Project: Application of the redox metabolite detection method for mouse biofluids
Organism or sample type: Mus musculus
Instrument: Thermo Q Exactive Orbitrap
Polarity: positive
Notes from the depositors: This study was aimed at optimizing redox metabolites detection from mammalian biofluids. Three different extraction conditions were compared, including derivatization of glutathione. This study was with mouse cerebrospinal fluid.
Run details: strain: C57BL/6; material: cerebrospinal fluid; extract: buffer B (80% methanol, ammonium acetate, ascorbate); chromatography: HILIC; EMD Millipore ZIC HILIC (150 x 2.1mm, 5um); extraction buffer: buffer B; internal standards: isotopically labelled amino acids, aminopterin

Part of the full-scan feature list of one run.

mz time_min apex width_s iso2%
195.974 18.66 1.7e4 23 -
201.112 18.66 1.7e4 26 -
277.957 18.66 1.6e4 8 -
131.107 18.66 1.6e4 23 -
179.128 18.66 1.5e4 33 -
180.102 18.66 1.3e4 11 -
114.055 18.66 1.2e4 8 -
375.902 18.69 2.9e4 83 -
260.911 18.69 1.9e4 44 -
153.102 18.69 1.3e4 18 -
145.019 18.71 2.5e4 134 -
314.146 18.71 1.3e4 17 -
225.148 18.71 1.2e4 12 -
118.050 18.76 2.8e4 216 -
200.201 18.76 1.8e4 36 -
177.123 18.76 1.4e4 14 -
760.217 18.79 2.0e4 68 -
238.180 18.79 2.0e4 11 -
335.906 18.79 1.9e4 36 -
274.959 18.79 1.1e4 14 -
340.267 18.81 4.1e4 18 -
156.149 18.81 2.9e4 136 -
96.081 18.81 2.4e4 78 -
222.112 18.81 2.1e4 33 -
100.039 18.81 2.0e4 23 -
244.190 18.81 1.9e4 84 -
116.071 18.81 1.9e4 69 -
164.930 18.81 1.4e4 20 -
223.980 18.81 1.2e4 18 -
139.050 18.84 3.7e4 27 -
98.984 18.84 3.2e4 14 -
254.175 18.84 1.8e4 12 -
126.066 18.84 1.6e4 20 -
98.096 18.84 1.6e4 24 -
88.112 18.84 1.5e4 9 -
116.053 18.84 1.5e4 11 -
213.148 18.84 1.4e4 15 -
164.920 18.84 1.4e4 17 -
199.133 18.84 1.3e4 17 -
182.009 18.84 1.3e4 12 -
215.973 18.86 2.6e4 122 -
327.078 18.86 2.1e4 11 -
140.107 18.86 2.1e4 128 -
278.268 18.86 1.7e4 69 -
196.126 18.86 1.5e4 12 -
137.060 18.86 1.5e4 50 -
222.946 18.86 1.5e4 14 -
339.131 18.86 1.4e4 12 -
140.082 18.86 1.4e4 24 -
189.122 18.86 1.3e4 12 -
142.086 18.89 2.1e4 48 -
457.157 18.89 2.0e4 18 -
422.864 18.91 4.9e4 69 -
195.983 18.91 3.0e4 80 -
91.054 18.91 2.3e4 24 -
298.922 18.91 2.2e4 89 -
191.128 18.91 2.0e4 32 -
550.217 18.91 1.7e4 15 -
109.065 18.91 1.6e4 15 -
293.174 18.91 1.6e4 30 -
247.226 18.91 1.5e4 11 -
220.919 18.91 1.4e4 8 -
322.905 18.94 2.0e4 27 -
234.134 18.94 1.7e4 30 -
185.092 18.94 1.4e4 9 -
124.041 18.94 1.3e4 21 -
202.917 18.94 1.3e4 14 -
300.897 18.96 4.4e4 39 -
112.095 18.96 1.9e4 24 -
178.956 18.96 1.8e4 11 -
220.133 18.96 1.8e4 26 -
277.179 18.96 1.8e4 8 -
440.874 18.99 1.8e4 24 -
344.887 18.99 1.5e4 17 -
250.086 18.99 1.3e4 18 -
111.080 18.99 1.2e4 9 -
438.840 19.01 3.7e4 172 -
340.915 19.01 3.1e4 18 -
198.962 19.01 1.7e4 14 -
456.813 19.01 1.6e4 26 -
238.180 19.01 1.5e4 21 -
112.039 19.01 1.4e4 12 -
166.086 19.01 1.2e4 12 -
266.914 19.01 1.2e4 21 -
101.096 19.01 1.1e4 11 -
400.856 19.04 4.4e4 48 -
297.925 19.04 2.4e4 45 -
448.289 19.04 1.8e4 9 -
129.066 19.04 1.8e4 21 -
540.796 19.04 1.8e4 20 -
116.070 19.04 1.4e4 9 -
262.165 19.04 1.3e4 26 -
200.128 19.04 1.3e4 12 -
117.139 19.04 1.1e4 11 -
283.225 19.04 1.1e4 14 -
278.927 19.06 1.9e4 48 -
150.091 19.06 1.8e4 17 -
125.038 19.06 1.5e4 8 -
462.856 19.09 1.9e4 17 -
528.828 19.09 1.6e4 12 -
